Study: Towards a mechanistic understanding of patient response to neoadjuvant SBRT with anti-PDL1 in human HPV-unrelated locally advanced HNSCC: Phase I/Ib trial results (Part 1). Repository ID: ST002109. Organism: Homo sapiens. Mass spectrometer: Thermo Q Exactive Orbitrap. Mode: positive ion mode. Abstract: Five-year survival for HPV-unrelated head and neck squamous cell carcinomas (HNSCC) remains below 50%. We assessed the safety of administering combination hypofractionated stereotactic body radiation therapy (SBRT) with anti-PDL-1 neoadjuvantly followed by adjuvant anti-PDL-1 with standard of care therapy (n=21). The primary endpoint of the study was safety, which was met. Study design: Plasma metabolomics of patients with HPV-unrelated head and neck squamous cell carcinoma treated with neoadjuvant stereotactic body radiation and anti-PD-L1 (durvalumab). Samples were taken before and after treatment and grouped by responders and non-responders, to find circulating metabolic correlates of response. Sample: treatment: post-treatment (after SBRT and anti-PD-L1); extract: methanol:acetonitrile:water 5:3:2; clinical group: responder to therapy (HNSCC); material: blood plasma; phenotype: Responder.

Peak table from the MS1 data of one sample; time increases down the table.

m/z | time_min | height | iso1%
594.157 | 3.65 | 3.7e4 | -
85.029 | 3.65 | 3.2e4 | -
131.053 | 3.65 | 2.2e4 | -
170.056 | 3.65 | 6.0e4 | -
125.054 | 3.66 | 8.2e4 | -
167.056 | 3.66 | 5.2e4 | -
137.058 | 3.66 | 5.1e4 | -
66.035 | 3.66 | 4.5e4 | -
164.095 | 3.66 | 4.4e4 | -
192.088 | 3.66 | 3.8e4 | -
181.145 | 3.66 | 3.1e4 | -
611.167 | 3.66 | 3.0e4 | -
259.130 | 3.66 | 2.5e4 | -
184.957 | 3.66 | 2.4e4 | -
256.263 | 3.66 | 2.3e4 | -
201.113 | 3.66 | 1.9e4 | -
174.051 | 3.66 | 1.8e4 | -
220.119 | 3.66 | 1.0e5 | -
94.066 | 3.66 | 4.4e4 | -
157.097 | 3.66 | 2.5e4 | -
164.105 | 3.66 | 2.3e4 | -
175.098 | 3.67 | 3.4e5 | -
84.056 | 3.67 | 3.2e5 | -
126.066 | 3.67 | 3.1e5 | -
84.058 | 3.67 | 2.9e5 | -
142.061 | 3.67 | 2.8e5 | -
135.067 | 3.67 | 2.7e5 | -
97.040 | 3.67 | 2.4e5 | -
74.048 | 3.67 | 2.3e5 | -
156.077 | 3.67 | 2.3e5 | -
123.079 | 3.67 | 2.1e5 | -
86.061 | 3.67 | 1.9e5 | -
141.066 | 3.67 | 1.7e5 | -
154.061 | 3.67 | 1.6e5 | -
102.055 | 3.67 | 1.6e5 | -
79.030 | 3.67 | 1.6e5 | -
181.072 | 3.67 | 1.5e5 | -
111.079 | 3.67 | 1.4e5 | -
195.088 | 3.67 | 1.4e5 | -
73.040 | 3.67 | 1.4e5 | -
127.050 | 3.67 | 1.4e5 | -
176.093 | 3.67 | 1.4e5 | -
445.119 | 3.67 | 1.4e5 | -
133.061 | 3.67 | 1.1e5 | -
180.100 | 3.67 | 1.1e5 | -
117.030 | 3.67 | 1.0e5 | -
156.040 | 3.67 | 1.0e5 | -
204.088 | 3.67 | 1.0e5 | -
172.071 | 3.67 | 9.7e4 | -
153.077 | 3.67 | 9.5e4 | -
139.050 | 3.67 | 9.3e4 | -
193.072 | 3.67 | 8.9e4 | -
116.071 | 3.67 | 8.7e4 | -
80.038 | 3.67 | 8.4e4 | -
145.061 | 3.67 | 8.3e4 | -
82.042 | 3.67 | 8.3e4 | -
211.082 | 3.67 | 8.3e4 | -
355.069 | 3.67 | 7.9e4 | -
131.045 | 3.67 | 7.9e4 | -
116.082 | 3.67 | 7.1e4 | -
82.029 | 3.67 | 6.9e4 | -
593.157 | 3.67 | 6.6e4 | -
183.088 | 3.67 | 6.5e4 | -
116.058 | 3.67 | 6.4e4 | -
126.030 | 3.67 | 6.2e4 | -
185.941 | 3.67 | 6.2e4 | -
130.061 | 3.67 | 5.9e4 | -
162.102 | 3.67 | 5.6e4 | -
100.053 | 3.67 | 5.6e4 | -
204.124 | 3.67 | 5.0e4 | -
225.098 | 3.67 | 4.9e4 | -
106.050 | 3.67 | 4.8e4 | -
118.065 | 3.67 | 4.5e4 | -
116.046 | 3.67 | 4.3e4 | -
128.107 | 3.67 | 4.3e4 | -
169.072 | 3.67 | 4.0e4 | -
126.079 | 3.67 | 4.0e4 | -
231.135 | 3.67 | 3.9e4 | -
158.056 | 3.67 | 3.8e4 | -
155.069 | 3.67 | 3.8e4 | -
186.087 | 3.67 | 3.7e4 | -
257.114 | 3.67 | 3.7e4 | -
134.045 | 3.67 | 3.6e4 | -
114.079 | 3.67 | 3.4e4 | -
194.092 | 3.67 | 3.2e4 | -
153.066 | 3.67 | 3.1e4 | -
158.081 | 3.67 | 2.9e4 | -
206.067 | 3.67 | 2.8e4 | -
159.113 | 3.67 | 2.6e4 | -
102.068 | 3.67 | 2.5e4 | -
73.066 | 3.67 | 2.5e4 | -
224.011 | 3.67 | 2.5e4 | -
118.040 | 3.67 | 2.4e4 | -
201.101 | 3.67 | 2.3e4 | -
243.135 | 3.67 | 2.3e4 | -
109.102 | 3.67 | 2.3e4 | -
119.048 | 3.67 | 2.2e4 | -
85.053 | 3.67 | 1.8e4 | -
80.050 | 3.68 | 3.4e5 | -
165.077 | 3.68 | 3.2e5 | 9
100.051 | 3.68 | 3.0e5 | -
130.050 | 3.68 | 2.9e5 | -
111.056 | 3.68 | 2.8e5 | -
112.051 | 3.68 | 2.8e5 | -
218.103 | 3.68 | 2.5e5 | 12
177.077 | 3.68 | 2.5e5 | -
167.093 | 3.68 | 2.4e5 | -
150.066 | 3.68 | 2.2e5 | -
140.045 | 3.68 | 2.1e5 | -
127.087 | 3.68 | 2.0e5 | -
147.066 | 3.68 | 2.0e5 | -
123.067 | 3.68 | 2.0e5 | -
177.113 | 3.68 | 2.0e5 | -
70.066 | 3.68 | 1.8e5 | -
150.103 | 3.68 | 1.7e5 | -
125.082 | 3.68 | 1.6e5 | -
136.051 | 3.68 | 1.5e5 | -
174.090 | 3.68 | 1.4e5 | -
188.093 | 3.68 | 1.3e5 | -
168.077 | 3.68 | 1.3e5 | -
206.103 | 3.68 | 1.2e5 | -
178.085 | 3.68 | 1.1e5 | -
105.045 | 3.68 | 1.1e5 | -
180.077 | 3.68 | 1.1e5 | -
109.040 | 3.68 | 1.0e5 | -
205.108 | 3.68 | 1.0e5 | -
181.108 | 3.68 | 9.0e4 | -
146.071 | 3.68 | 8.8e4 | -
178.109 | 3.68 | 8.0e4 | -
106.040 | 3.68 | 7.9e4 | -
214.108 | 3.68 | 7.9e4 | -
182.092 | 3.68 | 7.8e4 | -
139.061 | 3.68 | 7.6e4 | -
137.071 | 3.68 | 7.5e4 | -
158.092 | 3.68 | 6.5e4 | -
170.092 | 3.68 | 5.8e4 | -
224.062 | 3.68 | 5.7e4 | -
67.030 | 3.68 | 5.4e4 | -
179.056 | 3.68 | 4.6e4 | -
89.071 | 3.68 | 4.6e4 | -
255.231 | 3.68 | 4.4e4 | -
144.102 | 3.68 | 4.2e4 | -
667.175 | 3.68 | 4.1e4 | -
389.111 | 3.68 | 4.1e4 | -
283.263 | 3.68 | 4.0e4 | -
155.081 | 3.68 | 4.0e4 | -
209.103 | 3.68 | 3.9e4 | -
222.098 | 3.68 | 3.8e4 | -
143.045 | 3.68 | 3.6e4 | -
114.043 | 3.68 | 3.5e4 | -
123.043 | 3.68 | 3.2e4 | -
234.098 | 3.68 | 3.1e4 | -
299.258 | 3.68 | 3.0e4 | -
87.045 | 3.68 | 2.8e4 | -
239.104 | 3.68 | 2.7e4 | -
109.051 | 3.68 | 2.6e4 | -
114.030 | 3.68 | 2.2e4 | -
164.082 | 3.68 | 1.2e5 | -
373.097 | 3.68 | 9.2e4 | -
133.051 | 3.68 | 9.0e4 | -
151.061 | 3.68 | 8.8e4 | -
190.109 | 3.68 | 8.4e4 | -
207.124 | 3.68 | 6.0e4 | -
220.083 | 3.68 | 4.6e4 | -
245.114 | 3.68 | 3.4e4 | -
178.097 | 3.68 | 3.1e4 | -
203.112 | 3.68 | 2.8e4 | -
254.248 | 3.68 | 2.8e4 | -
230.103 | 3.68 | 2.7e4 | -
201.096 | 3.68 | 2.4e4 | -
223.988 | 3.68 | 2.4e4 | -
208.083 | 3.68 | 2.3e4 | -
139.074 | 3.69 | 2.7e5 | -
85.068 | 3.69 | 2.9e4 | -
595.135 | 3.69 | 2.8e4 | -
243.099 | 3.69 | 2.6e4 | -
94.041 | 3.69 | 2.6e4 | -
176.082 | 3.69 | 2.2e4 | -
108.069 | 3.69 | 6.5e4 | -
129.055 | 3.69 | 4.0e4 | -
322.077 | 3.69 | 2.9e4 | -
119.019 | 3.69 | 2.6e4 | -
227.104 | 3.70 | 5.0e4 | -
447.117 | 3.70 | 3.3e4 | -
75.032 | 3.70 | 2.7e4 | -
391.284 | 3.70 | 2.2e4 | -
96.069 | 3.71 | 3.5e5 | -
87.056 | 3.71 | 3.0e5 | -
88.040 | 3.71 | 7.4e4 | -
155.093 | 3.71 | 5.6e4 | -
121.059 | 3.71 | 4.9e4 | -
167.101 | 3.71 | 4.7e4 | -
147.079 | 3.71 | 4.6e4 | -
114.068 | 3.71 | 3.7e4 | -
101.048 | 3.71 | 3.4e4 | -
595.155 | 3.71 | 2.2e4 | -
137.107 | 3.71 | 1.7e4 | -
610.183 | 3.71 | 1.5e4 | -
98.048 | 3.71 | 2.7e5 | -
118.050 | 3.71 | 1.9e5 | -
102.075 | 3.71 | 1.3e5 | -
162.090 | 3.71 | 9.7e4 | -
121.076 | 3.71 | 9.4e4 | -
157.061 | 3.71 | 6.9e4 | -
141.102 | 3.71 | 6.8e4 | -
166.061 | 3.71 | 6.5e4 | -
100.027 | 3.71 | 5.7e4 | -
83.081 | 3.71 | 5.6e4 | -
130.086 | 3.71 | 4.2e4 | -
75.064 | 3.71 | 4.0e4 | -
83.025 | 3.71 | 3.9e4 | -
121.051 | 3.71 | 3.3e4 | -
253.216 | 3.71 | 2.8e4 | -
205.096 | 3.71 | 2.8e4 | -
464.131 | 3.71 | 2.6e4 | -
127.062 | 3.71 | 2.5e4 | -
199.180 | 3.71 | 2.2e4 | -
127.074 | 3.71 | 2.2e4 | -
233.138 | 3.71 | 1.9e4 | -
158.081 | 3.71 | 1.9e4 | -
92.038 | 3.71 | 1.8e4 | -
80.949 | 3.72 | 1.8e5 | -
702.212 | 3.72 | 3.9e4 | -
191.129 | 3.72 | 1.8e4 | -
82.946 | 3.72 | 6.3e4 | -
121.975 | 3.74 | 2.1e4 | -
85.048 | 3.74 | 1.5e4 | -
268.263 | 3.74 | 1.7e4 | -
89.069 | 3.78 | 2.1e5 | -
226.951 | 3.78 | 2.1e5 | -
158.964 | 3.78 | 1.1e5 | -
216.923 | 3.78 | 1.1e5 | -
828.550 | 3.78 | 5.4e4 | -
135.003 | 3.78 | 2.8e4 | -
848.537 | 3.78 | 2.5e4 | -
236.998 | 3.78 | 2.3e4 | -
90.977 | 3.79 | 2.9e5 | -
804.551 | 3.79 | 1.1e5 | 50
768.551 | 3.79 | 1.1e5 | -
146.117 | 3.79 | 9.0e4 | -
794.567 | 3.79 | 3.9e4 | 71
130.159 | 3.79 | 2.9e5 | -
88.113 | 3.79 | 1.4e5 | -
103.956 | 3.79 | 1.3e5 | -
173.067 | 3.79 | 7.7e4 | -
108.081 | 3.79 | 5.1e4 | -
808.582 | 3.80 | 3.4e5 | 42
104.031 | 3.80 | 2.9e5 | -
542.321 | 3.80 | 2.4e5 | -
354.932 | 3.80 | 2.4e5 | -
182.962 | 3.80 | 1.9e5 | -
407.756 | 3.80 | 1.8e5 | -
102.533 | 3.80 | 1.7e5 | -
192.062 | 3.80 | 1.5e5 | -
757.556 | 3.80 | 1.4e5 | -
188.978 | 3.80 | 1.3e5 | -
200.996 | 3.80 | 1.1e5 | -
125.038 | 3.80 | 9.7e4 | -
166.064 | 3.80 | 8.6e4 | -
766.573 | 3.80 | 6.3e4 | -
217.979 | 3.80 | 3.3e5 | -
185.983 | 3.80 | 3.0e5 | -
112.518 | 3.80 | 2.9e5 | -
98.962 | 3.80 | 2.6e5 | -
280.655 | 3.80 | 2.6e5 | -
720.553 | 3.80 | 2.5e5 | 47
310.154 | 3.80 | 2.5e5 | -
89.009 | 3.80 | 2.4e5 | -
143.981 | 3.80 | 2.3e5 | -
182.022 | 3.80 | 2.3e5 | -
181.988 | 3.80 | 2.3e5 | -
90.009 | 3.80 | 2.3e5 | -
224.988 | 3.80 | 2.3e5 | -
289.631 | 3.80 | 2.2e5 | -
82.538 | 3.80 | 1.9e5 | -
69.995 | 3.80 | 1.9e5 | -
124.544 | 3.80 | 1.8e5 | -
399.765 | 3.80 | 1.8e5 | -
140.986 | 3.80 | 1.8e5 | -
92.504 | 3.80 | 1.8e5 | -
301.168 | 3.80 | 1.7e5 | -
123.046 | 3.80 | 1.7e5 | -
100.012 | 3.80 | 1.7e5 | -
289.641 | 3.80 | 1.6e5 | -
756.553 | 3.80 | 1.6e5 | -
410.761 | 3.80 | 1.5e5 | -
113.519 | 3.80 | 1.5e5 | -
208.015 | 3.80 | 1.5e5 | -
165.991 | 3.80 | 1.5e5 | -
221.994 | 3.80 | 1.4e5 | -
82.023 | 3.80 | 1.4e5 | -
91.009 | 3.80 | 1.4e5 | -
108.523 | 3.80 | 1.4e5 | -
418.748 | 3.80 | 1.3e5 | -
302.176 | 3.80 | 1.3e5 | -
115.557 | 3.80 | 1.3e5 | -
391.778 | 3.80 | 1.3e5 | -
478.329 | 3.80 | 1.3e5 | -
100.957 | 3.80 | 1.3e5 | -
131.024 | 3.80 | 1.2e5 | -
143.959 | 3.80 | 1.2e5 | -
142.991 | 3.80 | 1.1e5 | -
203.022 | 3.80 | 9.9e4 | -
100.510 | 3.80 | 9.7e4 | -
311.152 | 3.80 | 9.5e4 | -
103.032 | 3.80 | 9.5e4 | -
195.020 | 3.80 | 9.5e4 | -
70.992 | 3.80 | 9.4e4 | -
811.668 | 3.80 | 9.3e4 | -
99.532 | 3.80 | 9.2e4 | -
271.658 | 3.80 | 9.0e4 | -
317.660 | 3.80 | 9.0e4 | -
152.047 | 3.80 | 8.8e4 | -
420.764 | 3.80 | 7.8e4 | -
226.216 | 3.80 | 7.0e4 | -
142.984 | 3.80 | 6.6e4 | -
211.010 | 3.80 | 6.6e4 | -
118.028 | 3.80 | 6.3e4 | -
544.338 | 3.81 | 3.2e5 | 29
478.293 | 3.81 | 2.7e5 | 33
180.044 | 3.81 | 2.6e5 | -
91.006 | 3.81 | 2.5e5 | -
134.530 | 3.81 | 2.3e5 | -
132.032 | 3.81 | 2.0e5 | -
732.553 | 3.81 | 2.0e5 | 44
120.026 | 3.81 | 1.9e5 | -
191.014 | 3.81 | 1.5e5 | -
813.682 | 3.81 | 1.5e5 | 42
133.993 | 3.81 | 1.2e5 | -
98.014 | 3.81 | 1.2e5 | -
187.071 | 3.81 | 9.2e4 | -
130.035 | 3.81 | 8.7e4 | -
150.988 | 3.81 | 8.6e4 | -
412.777 | 3.81 | 7.5e4 | -
288.160 | 3.81 | 7.3e4 | -
675.543 | 3.82 | 2.3e5 | 46
482.324 | 3.82 | 2.3e5 | -
87.510 | 3.82 | 1.4e5 | -
125.000 | 3.82 | 1.4e5 | -
192.022 | 3.82 | 1.3e5 | -
400.764 | 3.82 | 1.2e5 | -
689.559 | 3.82 | 1.1e5 | -
510.355 | 3.82 | 1.1e5 | -
468.308 | 3.82 | 1.1e5 | -
352.291 | 3.82 | 1.0e5 | -
785.651 | 3.82 | 1.0e5 | -
790.558 | 3.82 | 8.4e4 | -
408.257 | 3.82 | 7.4e4 | -
380.256 | 3.83 | 8.1e4 | -
343.787 | 3.84 | 2.2e5 | -
137.037 | 3.84 | 1.6e5 | -
331.675 | 3.84 | 1.3e5 | -
131.021 | 3.84 | 1.2e5 | -
129.525 | 3.84 | 7.4e4 | -
141.951 | 3.84 | 6.8e4 | -
166.954 | 3.84 | 5.4e4 | -
165.983 | 3.84 | 2.8e5 | -
150.996 | 3.84 | 2.2e5 | -
124.957 | 3.84 | 2.1e5 | -
125.530 | 3.84 | 1.9e5 | -
546.354 | 3.84 | 1.6e5 | -
119.014 | 3.84 | 1.6e5 | -
116.015 | 3.84 | 8.5e4 | -
311.163 | 3.84 | 8.0e4 | -
352.224 | 3.84 | 7.9e4 | -
108.962 | 3.84 | 7.8e4 | -
193.999 | 3.84 | 7.7e4 | -
178.949 | 3.84 | 6.9e4 | -
166.999 | 3.84 | 4.5e4 | -
342.278 | 3.85 | 1.4e5 | 50
199.015 | 3.85 | 1.2e5 | -
329.270 | 3.85 | 9.3e4 | -
408.257 | 3.85 | 6.1e4 | -
239.118 | 3.85 | 6.1e4 | -
103.032 | 3.85 | 5.5e4 | -
142.967 | 3.85 | 5.2e4 | -
115.016 | 3.85 | 1.6e5 | -
202.509 | 3.85 | 6.5e4 | -
400.748 | 3.85 | 6.2e4 | -
347.012 | 3.86 | 1.7e5 | -
169.002 | 3.87 | 8.6e4 | -
205.082 | 3.87 | 7.8e4 | -
224.992 | 3.87 | 6.9e4 | -
225.986 | 3.87 | 6.6e4 | -
184.018 | 3.87 | 6.1e4 | -
237.020 | 3.87 | 2.8e5 | -
176.953 | 3.87 | 1.5e5 | -
98.985 | 3.87 | 1.3e5 | -
82.066 | 3.87 | 1.2e5 | -
344.014 | 3.87 | 1.2e5 | -
166.004 | 3.87 | 1.1e5 | -
302.019 | 3.87 | 1.0e5 | -
140.011 | 3.87 | 9.0e4 | -
111.092 | 3.87 | 8.3e4 | -
151.005 | 3.87 | 7.3e4 | -
169.997 | 3.87 | 6.3e4 | -
494.324 | 3.87 | 5.4e4 | -
112.051 | 3.87 | 4.9e4 | -
124.087 | 3.88 | 3.0e5 | -
568.339 | 3.88 | 2.9e5 | 40
